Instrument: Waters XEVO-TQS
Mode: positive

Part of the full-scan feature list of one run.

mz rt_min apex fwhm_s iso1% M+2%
240.138 6.53 3.3e7 10 - -
535.949 6.55 3.0e7 16 - -
760.747 6.55 2.8e7 8 - -
686.691 6.57 3.1e7 17 - -
712.422 6.63 3.4e7 85 - -
535.949 6.72 3.2e7 8 - -
834.354 6.72 3.1e7 19 - -
709.221 6.80 3.1e7 10 - -
240.202 6.82 3.2e7 34 - -
714.534 6.83 3.2e7 27 - -
240.074 6.83 3.2e7 40 - -
686.627 6.85 3.3e7 40 - -
760.683 6.85 3.1e7 8 - -
715.174 6.87 3.0e7 50 - -
834.290 6.91 3.1e7 17 - -
240.010 6.95 3.0e7 9 - -
240.138 6.97 3.4e7 6 - -
536.077 6.97 3.1e7 8 - -
757.355 7.04 3.9e7 216 - -
686.883 7.06 3.1e7 17 - -
240.394 7.08 2.9e7 19 - -
686.755 7.10 3.2e7 14 - -
734.184 7.10 2.9e7 10 - -
686.819 7.12 3.3e7 27 - -
612.377 7.22 3.5e7 51 - -
709.221 7.23 3.1e7 11 - -
760.555 7.27 3.2e7 32 - -
734.120 7.29 3.7e7 48 - -
535.885 7.29 3.0e7 6 - -
686.691 7.33 3.0e7 7 - -
327.266 7.35 3.2e7 15 - -
240.074 7.37 3.2e7 43 - -
536.013 7.44 3.0e7 8 - -
760.811 7.44 3.0e7 8 - -
714.534 7.48 3.4e7 25 - -
535.949 7.48 3.1e7 18 - -
694.500 7.48 3.0e7 24 - -
240.010 7.50 3.3e7 8 - -
513.737 7.52 3.5e7 24 - -
834.354 7.54 3.1e7 10 - -
240.138 7.62 3.4e7 7 - -
487.685 7.62 3.2e7 24 - -
362.666 7.67 3.2e7 24 - -
240.330 7.69 3.2e7 9 - -
686.563 7.71 3.8e7 247 - -
513.737 7.71 3.6e7 29 - -
327.266 7.73 3.1e7 16 - -
686.691 7.73 3.1e7 23 - -
686.755 7.77 3.2e7 6 - -
535.949 7.77 3.0e7 14 - -
612.441 7.77 2.9e7 10 - -
734.120 7.79 3.4e7 18 - -
240.266 7.82 3.3e7 29 - -
760.811 7.82 3.0e7 7 - -
709.221 7.92 3.6e7 9 - -
686.883 7.92 3.0e7 11 - -
715.174 7.94 3.1e7 18 - -
712.422 7.96 3.5e7 57 - -
240.010 7.98 3.0e7 14 - -
834.354 7.98 3.0e7 14 - -
240.074 8.00 3.3e7 11 - -
760.555 8.03 3.1e7 8 - -
734.184 8.09 3.1e7 8 - -
734.120 8.11 3.7e7 10 - -
612.377 8.11 3.5e7 127 - -
612.441 8.13 3.2e7 15 - -
714.534 8.15 3.3e7 21 - -
240.010 8.21 3.0e7 11 - -
712.422 8.22 3.3e7 10 - -
686.691 8.24 3.1e7 26 - -
686.819 8.24 3.1e7 19 - -
535.949 8.26 3.2e7 14 - -
686.755 8.28 3.2e7 17 - -
834.354 8.30 3.3e7 8 - -
240.330 8.34 3.6e7 96 - -
487.685 8.34 3.0e7 21 - -
834.290 8.36 3.1e7 56 - -
536.077 8.36 3.1e7 67 - -
760.619 8.40 3.1e7 13 - -
715.174 8.41 3.2e7 8 - -
240.074 8.45 3.3e7 30 - -
327.266 8.47 3.3e7 39 - -
362.666 8.49 3.1e7 11 - -
240.010 8.49 3.1e7 21 - -
240.202 8.51 3.3e7 88 - -
536.013 8.57 3.2e7 32 - -
240.394 8.57 3.1e7 8 - -
734.184 8.57 3.0e7 8 - -
712.422 8.59 3.3e7 21 - -
513.737 8.62 3.7e7 34 - -
760.555 8.62 3.2e7 27 - -
686.627 8.62 3.2e7 16 - -
686.755 8.64 3.2e7 15 - -
760.619 8.64 2.9e7 11 - -
535.885 8.66 3.2e7 40 - -
709.221 8.68 3.8e7 39 - -
715.110 8.70 3.3e7 80 - -
239.946 8.72 3.1e7 13 - -
536.077 8.76 3.0e7 22 - -
535.949 8.81 3.2e7 17 - -
240.394 8.85 3.0e7 9 - -
240.074 8.87 3.4e7 29 - -
240.266 8.93 3.7e7 45 - -
513.737 8.97 3.9e7 21 - -
760.555 8.99 3.3e7 23 - -
686.819 8.99 2.8e7 8 - -
714.534 9.00 3.0e7 35 - -
686.691 9.02 3.1e7 45 - -
760.683 9.02 3.0e7 10 - -
834.354 9.04 3.1e7 25 - -
686.627 9.04 3.1e7 23 - -
686.947 9.12 3.0e7 9 - -
686.755 9.16 3.1e7 38 - -
240.010 9.25 3.1e7 10 - -
240.394 9.25 2.9e7 8 - -
240.202 9.37 3.4e7 57 - -
612.441 9.37 3.1e7 9 - -
694.500 9.39 3.1e7 10 - -
536.013 9.44 3.0e7 40 - -
535.885 9.48 3.0e7 10 - -
760.747 9.52 3.2e7 17 - -
709.221 9.54 3.2e7 30 - -
834.290 9.58 3.1e7 14 - -
760.619 9.58 3.0e7 17 - -
239.946 9.58 3.0e7 11 - -
760.811 9.60 2.9e7 7 - -
535.949 9.67 3.2e7 35 - -
536.141 9.67 3.1e7 7 - -
362.666 9.71 3.1e7 11 - -
240.330 9.73 3.2e7 24 - -
536.077 9.73 3.0e7 11 - -
715.110 9.75 3.1e7 10 - -
834.354 9.79 3.0e7 8 - -
